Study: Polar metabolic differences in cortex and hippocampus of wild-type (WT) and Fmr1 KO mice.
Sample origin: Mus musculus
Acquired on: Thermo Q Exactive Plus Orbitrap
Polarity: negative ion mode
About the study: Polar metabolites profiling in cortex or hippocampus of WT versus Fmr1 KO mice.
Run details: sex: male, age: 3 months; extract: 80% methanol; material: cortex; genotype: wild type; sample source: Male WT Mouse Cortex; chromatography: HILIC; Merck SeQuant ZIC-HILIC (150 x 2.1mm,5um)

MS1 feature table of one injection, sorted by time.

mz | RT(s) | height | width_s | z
283.101 | 491 | 4.8e4 | 12 | -
518.235 | 491 | 4.3e4 | 10 | -
124.987 | 492 | 2.2e5 | 24 | -
71.012 | 492 | 1.8e5 | 13 | -
173.081 | 492 | 1.6e5 | 35 | -
558.065 | 492 | 1.6e5 | 11 | 1
145.054 | 492 | 6.8e4 | 6 | -
523.271 | 492 | 6.7e4 | 7 | -
201.113 | 492 | 4.4e4 | 17 | -
142.050 | 492 | 3.9e4 | 11 | -
608.195 | 492 | 2.8e5 | 14 | -
346.263 | 492 | 7.5e4 | 7 | -
499.108 | 494 | 2.5e5 | 14 | 1
190.035 | 494 | 2.1e5 | 63 | -
97.027 | 494 | 1.8e5 | 17 | -
304.079 | 494 | 1.1e5 | 9 | -
215.114 | 494 | 9.7e4 | 17 | -
739.265 | 494 | 5.2e4 | 13 | -
358.415 | 494 | 5.1e4 | 11 | -
174.076 | 494 | 4.7e4 | 7 | -
245.043 | 494 | 4.7e4 | 4 | -
125.017 | 494 | 4.4e4 | 16 | -
94.028 | 494 | 3.8e4 | 7 | -
345.142 | 494 | 3.5e4 | 11 | -
135.044 | 494 | 3.2e4 | 7 | -
299.079 | 494 | 3.1e4 | 13 | -
392.202 | 494 | 1.3e5 | 10 | -
299.088 | 494 | 7.6e4 | 8 | -
408.012 | 494 | 3.3e4 | 26 | -
126.002 | 495 | 2.8e5 | 4 | -
79.956 | 495 | 1.9e5 | 4 | -
145.050 | 495 | 1.7e5 | 18 | -
201.040 | 495 | 1.4e5 | 16 | -
378.105 | 495 | 9.4e4 | 13 | -
341.150 | 495 | 8.2e4 | 16 | -
654.340 | 495 | 8.1e4 | 9 | 1
86.023 | 495 | 6.9e4 | 24 | -
157.050 | 495 | 6.6e4 | 7 | -
159.102 | 495 | 5.5e4 | 166 | -
795.177 | 495 | 5.4e4 | 10 | -
